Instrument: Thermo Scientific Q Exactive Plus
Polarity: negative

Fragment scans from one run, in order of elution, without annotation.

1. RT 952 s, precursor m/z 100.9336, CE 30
strong (>30%): 50.5900 52.1558 63.6995 72.3984 75.3592 88.9795

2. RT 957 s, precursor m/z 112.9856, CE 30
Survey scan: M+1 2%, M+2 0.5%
strong (>30%): 55.5174 63.5009 79.3876 97.4423

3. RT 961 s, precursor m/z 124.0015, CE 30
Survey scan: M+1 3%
strong (>30%): 52.1260 77.3514 84.9989 91.3580 97.4396 99.9636

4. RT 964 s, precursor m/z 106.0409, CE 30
strong (>30%): 71.9303 74.8651

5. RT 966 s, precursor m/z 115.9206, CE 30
strong (>30%): 61.8331 64.8968 66.0161 86.2206

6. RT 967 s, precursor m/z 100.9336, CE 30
strong (>30%): 58.5781 65.1836 70.7175

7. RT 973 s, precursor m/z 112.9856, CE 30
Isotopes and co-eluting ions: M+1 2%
strong (>30%): 51.9211 56.4161 68.7736 79.0170 97.4404

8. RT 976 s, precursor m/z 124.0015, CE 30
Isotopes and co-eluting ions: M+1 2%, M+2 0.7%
strong (>30%): 63.2512 63.4802 97.4391 101.8303 119.0099

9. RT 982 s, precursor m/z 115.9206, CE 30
strong (>30%): 60.9027 70.7424 104.3988

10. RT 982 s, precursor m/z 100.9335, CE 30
strong (>30%): 55.2625 67.3042 72.2895 89.1486

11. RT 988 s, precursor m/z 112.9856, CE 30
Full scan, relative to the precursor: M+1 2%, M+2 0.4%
strong (>30%): 50.4703 74.5844

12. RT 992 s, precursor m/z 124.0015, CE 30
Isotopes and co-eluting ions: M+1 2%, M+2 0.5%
strong (>30%): 56.5466 62.5913 69.0381

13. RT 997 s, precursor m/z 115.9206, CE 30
strong (>30%): 50.7366 55.4712 56.9261 69.5113 76.6744 79.9227 89.9223 99.8375 104.3078

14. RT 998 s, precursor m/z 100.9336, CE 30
strong (>30%): 55.1750 56.4983 72.8619 76.1759 86.9767 92.1972

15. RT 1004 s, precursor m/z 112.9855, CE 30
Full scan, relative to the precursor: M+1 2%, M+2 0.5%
strong (>30%): 97.4375
medium (5-30%): 50.5143 58.0221 105.8066

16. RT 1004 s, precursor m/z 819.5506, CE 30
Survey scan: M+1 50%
strong (>30%): 277.2172
medium (5-30%): 278.2209 513.3074
weak (<5%): 60.9560 151.8218 192.9182 253.0927 341.9401 570.7292 772.7540

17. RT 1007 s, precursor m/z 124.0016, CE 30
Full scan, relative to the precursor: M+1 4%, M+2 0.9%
strong (>30%): 61.5083 73.5647 93.5887 105.0028 113.1046

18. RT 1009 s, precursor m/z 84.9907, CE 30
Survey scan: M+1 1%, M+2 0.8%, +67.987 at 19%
strong (>30%): 51.0079 63.8285 70.4451

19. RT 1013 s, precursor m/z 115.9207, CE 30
strong (>30%): 51.1586 76.3033 79.1283 112.9275

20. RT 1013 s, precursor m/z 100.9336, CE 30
strong (>30%): 54.7825 58.3172 60.4461 69.5104 69.5135 76.8288 77.0977 78.4498 91.9776 97.4388 97.5387

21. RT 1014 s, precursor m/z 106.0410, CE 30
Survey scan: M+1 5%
strong (>30%): 56.0824 60.6357 70.6108 70.6476 73.2284 83.4461 83.5882

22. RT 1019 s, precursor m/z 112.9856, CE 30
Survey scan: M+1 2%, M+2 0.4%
strong (>30%): 97.4366 97.4433
medium (5-30%): 52.1159 76.0686 85.1901 88.9333

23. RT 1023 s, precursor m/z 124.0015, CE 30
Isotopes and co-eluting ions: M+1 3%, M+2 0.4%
strong (>30%): 71.3144 73.6665 79.1285 83.3956 83.9852

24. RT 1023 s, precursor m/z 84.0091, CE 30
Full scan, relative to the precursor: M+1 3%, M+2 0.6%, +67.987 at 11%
strong (>30%): 70.4792 84.0090

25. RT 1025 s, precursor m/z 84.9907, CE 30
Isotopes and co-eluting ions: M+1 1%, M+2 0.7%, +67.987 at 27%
strong (>30%): 52.3285 63.1246 64.4708 70.4431 70.4471 78.4444

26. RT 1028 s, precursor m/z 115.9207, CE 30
strong (>30%): 58.8303 67.6566 70.5329 101.0743

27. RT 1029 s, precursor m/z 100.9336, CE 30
strong (>30%): 57.6494 67.2981 89.6014 90.2834 93.0661

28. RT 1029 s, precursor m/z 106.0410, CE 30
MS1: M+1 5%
strong (>30%): 69.5114 97.4382 102.7015

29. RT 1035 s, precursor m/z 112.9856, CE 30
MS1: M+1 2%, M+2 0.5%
strong (>30%): 62.3721 97.4387

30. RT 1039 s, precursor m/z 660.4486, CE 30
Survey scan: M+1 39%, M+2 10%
strong (>30%): 84.0091
medium (5-30%): 69.9019 282.8257 554.9919

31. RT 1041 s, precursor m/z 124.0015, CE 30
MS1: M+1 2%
strong (>30%): 64.5619 71.3165 89.9174 105.3091 111.5751

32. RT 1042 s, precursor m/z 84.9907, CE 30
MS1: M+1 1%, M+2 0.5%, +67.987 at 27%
strong (>30%): 70.4454 73.9152

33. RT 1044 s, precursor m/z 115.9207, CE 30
strong (>30%): 53.1537 53.2121 64.5461 64.8026 82.1914 97.4399

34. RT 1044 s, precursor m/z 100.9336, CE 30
strong (>30%): 55.3622 80.5742 97.4415

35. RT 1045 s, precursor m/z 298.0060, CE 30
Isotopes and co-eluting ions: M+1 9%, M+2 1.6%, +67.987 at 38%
strong (>30%): 56.9957 124.0015 145.9834
medium (5-30%): 64.9952 80.0116 98.9187 100.9856 103.1292 124.8750 154.0335 167.9911 189.9730 191.0081

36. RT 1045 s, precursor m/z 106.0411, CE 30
strong (>30%): 56.7863 62.4974 69.5123 97.4386

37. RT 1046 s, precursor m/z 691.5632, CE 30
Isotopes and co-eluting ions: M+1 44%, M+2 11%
strong (>30%): 84.0091
medium (5-30%): 606.5451
weak (<5%): 164.0077 175.0148 270.7758 291.1725 326.1135 331.8071 355.7997 385.2164 572.5897 607.5507

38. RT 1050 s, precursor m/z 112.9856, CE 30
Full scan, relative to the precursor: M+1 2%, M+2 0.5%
strong (>30%): 54.8339 66.4229

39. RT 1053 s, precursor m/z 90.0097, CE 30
strong (>30%): 60.6535 70.2766 79.8410 90.0097

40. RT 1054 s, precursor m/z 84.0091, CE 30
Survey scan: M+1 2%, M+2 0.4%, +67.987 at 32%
strong (>30%): 65.9783 84.0090

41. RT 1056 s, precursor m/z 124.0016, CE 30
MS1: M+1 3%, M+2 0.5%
strong (>30%): 73.4035 97.4385

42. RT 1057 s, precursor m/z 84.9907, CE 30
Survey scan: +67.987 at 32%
strong (>30%): 60.8900 70.4445 70.4481

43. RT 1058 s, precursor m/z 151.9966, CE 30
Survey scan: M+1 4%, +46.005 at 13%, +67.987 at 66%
strong (>30%): 55.5236 81.6732 84.9906 97.4386 103.1263 124.5460 135.5990 138.6478 150.3035

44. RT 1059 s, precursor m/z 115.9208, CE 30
strong (>30%): 50.0926 53.7789 68.3581 79.0864 92.1516

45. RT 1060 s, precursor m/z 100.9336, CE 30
strong (>30%): 68.5718 97.4370 97.4420
medium (5-30%): 50.3742 52.2590 54.5405 55.6153 68.6948 89.1127 94.4730

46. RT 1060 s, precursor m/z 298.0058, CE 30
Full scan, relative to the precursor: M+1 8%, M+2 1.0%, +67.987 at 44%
strong (>30%): 56.9958 124.0017 145.9837
medium (5-30%): 80.0118 100.9853 167.9918 189.9740 191.0081 207.9841 212.9898 285.8448

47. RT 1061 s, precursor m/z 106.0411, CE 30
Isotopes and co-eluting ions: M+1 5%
strong (>30%): 53.5171 70.6160 85.7622

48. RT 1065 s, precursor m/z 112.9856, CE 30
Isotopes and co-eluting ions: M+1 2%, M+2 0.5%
strong (>30%): 50.6223 53.5594 60.4604

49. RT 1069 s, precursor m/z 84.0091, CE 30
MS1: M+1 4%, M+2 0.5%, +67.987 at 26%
strong (>30%): 51.5521 56.8332 70.4806 84.0090

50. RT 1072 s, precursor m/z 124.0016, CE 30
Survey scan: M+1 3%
strong (>30%): 71.3153 113.1296

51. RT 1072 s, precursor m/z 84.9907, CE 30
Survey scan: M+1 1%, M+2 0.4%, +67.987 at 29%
strong (>30%): 59.9606 64.7622 70.4468 75.4220

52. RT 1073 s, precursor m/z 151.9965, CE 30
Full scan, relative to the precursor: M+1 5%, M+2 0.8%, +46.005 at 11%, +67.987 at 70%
strong (>30%): 66.7082 69.6192 84.9907 123.0229 124.5926

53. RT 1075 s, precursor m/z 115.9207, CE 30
strong (>30%): 52.1526 54.3230 63.1045 76.6279 95.4235 97.4373

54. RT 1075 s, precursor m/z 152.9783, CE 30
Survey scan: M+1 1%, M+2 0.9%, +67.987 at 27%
strong (>30%): 57.5226 58.7854 60.6063 63.7218 70.6129 96.1075 96.1837 125.6368

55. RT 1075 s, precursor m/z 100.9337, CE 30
strong (>30%): 68.5702 97.4384
medium (5-30%): 53.6749 74.4500 79.0720 82.9296

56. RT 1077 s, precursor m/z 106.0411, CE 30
strong (>30%): 51.0640 94.8257 97.4384 101.6324

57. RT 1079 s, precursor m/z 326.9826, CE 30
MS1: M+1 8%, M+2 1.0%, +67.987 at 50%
strong (>30%): 56.9958 84.9907 124.0015 173.9788 191.0077 241.9669
medium (5-30%): 80.0118 139.1345 167.9915 179.9609 191.9902 213.9621 259.9796 295.0128

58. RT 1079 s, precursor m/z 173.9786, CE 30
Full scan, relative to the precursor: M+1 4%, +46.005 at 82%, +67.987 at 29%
strong (>30%): 56.9958 83.0013
medium (5-30%): 99.9258 115.9204 116.9285 145.0262 145.9843 173.9784

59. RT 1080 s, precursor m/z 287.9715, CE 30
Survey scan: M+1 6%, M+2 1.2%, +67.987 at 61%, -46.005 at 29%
strong (>30%): 84.9907
medium (5-30%): 112.9855 151.9967 152.9784
weak (<5%): 56.0276 68.0842 69.9134 128.9808 148.1882 160.9829

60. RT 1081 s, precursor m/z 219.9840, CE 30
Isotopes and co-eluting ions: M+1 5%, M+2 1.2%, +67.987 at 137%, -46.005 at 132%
strong (>30%): 84.9907
medium (5-30%): 55.0032 57.0677 58.9916 63.9949 112.9858 152.9778 193.1012 199.2275

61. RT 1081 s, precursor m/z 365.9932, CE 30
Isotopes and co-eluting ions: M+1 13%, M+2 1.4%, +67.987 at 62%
strong (>30%): 56.9958 124.0014 145.9832 213.9711
medium (5-30%): 80.0118 100.9857 167.9922 189.9726 191.0074 257.9616 265.8259

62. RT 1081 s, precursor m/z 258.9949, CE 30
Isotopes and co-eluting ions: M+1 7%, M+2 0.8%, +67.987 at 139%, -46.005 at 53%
strong (>30%): 56.9959 124.0015 173.9785
medium (5-30%): 61.9883 80.0115 84.9904 100.9855 141.1469 191.9886

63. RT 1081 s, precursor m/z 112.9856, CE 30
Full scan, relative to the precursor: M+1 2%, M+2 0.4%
strong (>30%): 61.9181 72.0695 78.8693 102.0900

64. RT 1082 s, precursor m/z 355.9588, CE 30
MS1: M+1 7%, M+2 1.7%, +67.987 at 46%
strong (>30%): 84.9907 152.9785
medium (5-30%): 61.9885 112.9856 151.9966 219.9841 220.9665 303.1266 306.7189

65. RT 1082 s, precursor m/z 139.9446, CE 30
strong (>30%): 68.1683 68.1723 97.4412 99.9258
medium (5-30%): 59.8791 68.2861 86.8867 132.4833

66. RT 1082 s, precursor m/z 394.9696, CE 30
strong (>30%): 79.9575 96.9602 127.0130 267.2287 326.1883 337.2085

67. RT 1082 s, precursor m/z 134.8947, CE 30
strong (>30%): 134.8945
medium (5-30%): 69.0447
weak (<5%): 105.0032 117.9208

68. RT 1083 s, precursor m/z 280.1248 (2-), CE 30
strong (>30%): 96.9601 280.1246
medium (5-30%): 463.2889
weak (<5%): 68.5618 76.9591 84.9909 97.4379 104.9537 115.9207 143.9650 144.9236 281.6316 464.2918 465.3029

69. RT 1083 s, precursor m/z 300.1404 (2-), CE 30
strong (>30%): 187.9420 231.9318 300.1406
medium (5-30%): 96.9602 99.9258 115.9207 143.9520 144.9236 175.9419 186.9338 188.9429
weak (<5%): 96.9220 116.9285 232.9327

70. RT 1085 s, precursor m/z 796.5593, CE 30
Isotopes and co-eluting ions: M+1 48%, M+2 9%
strong (>30%): 78.9591 241.0120 796.5547
medium (5-30%): 96.9600 96.9697 259.0222
weak (<5%): 56.0785 59.0135 71.1015 101.0948 101.1025 573.1527 603.6455

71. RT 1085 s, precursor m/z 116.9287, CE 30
strong (>30%): 58.7323 59.1890 68.5605 68.5642 70.8507 72.9521 97.4401 101.6038

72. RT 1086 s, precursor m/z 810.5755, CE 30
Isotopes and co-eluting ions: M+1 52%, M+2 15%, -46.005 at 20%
strong (>30%): 78.9591 241.0127 810.5739
medium (5-30%): 96.9697 259.0228
weak (<5%): 347.6977

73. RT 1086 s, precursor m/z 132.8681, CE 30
strong (>30%): 57.4233 69.5167 77.5772 97.2465 97.4397 106.7232 132.8680

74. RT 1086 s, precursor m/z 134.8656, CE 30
strong (>30%): 69.4875 134.8656
medium (5-30%): 57.6799 72.2924 97.4400 130.9049

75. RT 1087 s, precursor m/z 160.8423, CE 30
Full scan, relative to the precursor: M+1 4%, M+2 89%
strong (>30%): 160.8421
weak (<5%): 125.8731 157.8630

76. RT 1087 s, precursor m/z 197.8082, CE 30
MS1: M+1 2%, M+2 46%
strong (>30%): 160.8421 162.8391 197.8080

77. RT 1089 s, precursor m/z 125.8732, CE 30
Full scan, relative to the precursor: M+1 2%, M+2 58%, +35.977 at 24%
strong (>30%): 54.0078 60.0619 70.4076 90.3657 99.0091 115.5870

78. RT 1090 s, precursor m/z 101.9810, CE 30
strong (>30%): 61.0224

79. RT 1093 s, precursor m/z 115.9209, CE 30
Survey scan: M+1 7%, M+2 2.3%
strong (>30%): 62.8628 68.6234 77.6782 95.6349 99.5083

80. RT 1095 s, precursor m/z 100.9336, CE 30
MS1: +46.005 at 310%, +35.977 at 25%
strong (>30%): 53.1414 55.7101 69.0994 76.4901 97.4404

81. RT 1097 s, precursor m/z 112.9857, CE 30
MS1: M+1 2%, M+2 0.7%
strong (>30%): 53.8425 63.0279 71.1271 89.0958

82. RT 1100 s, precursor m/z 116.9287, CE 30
strong (>30%): 71.4101 92.6284 94.4762 106.9949

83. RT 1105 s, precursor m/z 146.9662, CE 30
strong (>30%): 61.9884
medium (5-30%): 87.9252 102.9487
weak (<5%): 58.9590 90.9336 105.9356 119.1139 123.9464 146.9657

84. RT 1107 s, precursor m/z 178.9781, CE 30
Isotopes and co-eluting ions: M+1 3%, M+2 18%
strong (>30%): 90.9980 134.9879
medium (5-30%): 178.9775
weak (<5%): 70.0867 80.9201 104.9282 146.0858 157.9917 161.8513

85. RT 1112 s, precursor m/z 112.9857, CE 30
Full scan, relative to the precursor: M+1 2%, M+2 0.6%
strong (>30%): 58.0388 65.8609 74.4675

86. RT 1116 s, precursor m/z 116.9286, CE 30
strong (>30%): 52.1529 56.4088 62.5287 64.2830 70.1744 82.5802 87.1423 98.1875 99.3937 110.9981

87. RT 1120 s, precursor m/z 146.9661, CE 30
strong (>30%): 61.9884
medium (5-30%): 102.9485
weak (<5%): 87.9252 90.9338 123.9464

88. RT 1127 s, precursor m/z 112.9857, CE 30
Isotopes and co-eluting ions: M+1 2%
strong (>30%): 57.3097 77.1867 87.9589 97.4392 102.0401

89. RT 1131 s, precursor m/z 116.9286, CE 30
strong (>30%): 55.8413 61.2191 77.1294 80.7373 99.9135 106.8593

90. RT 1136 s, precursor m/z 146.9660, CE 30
strong (>30%): 61.9884
medium (5-30%): 102.9488
weak (<5%): 58.9588 59.9612 62.9852 87.9254 123.9460

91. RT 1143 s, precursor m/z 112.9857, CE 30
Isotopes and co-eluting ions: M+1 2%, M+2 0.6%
strong (>30%): 55.7422 70.6662 73.2367 85.6200 99.2153 107.9919 111.2160
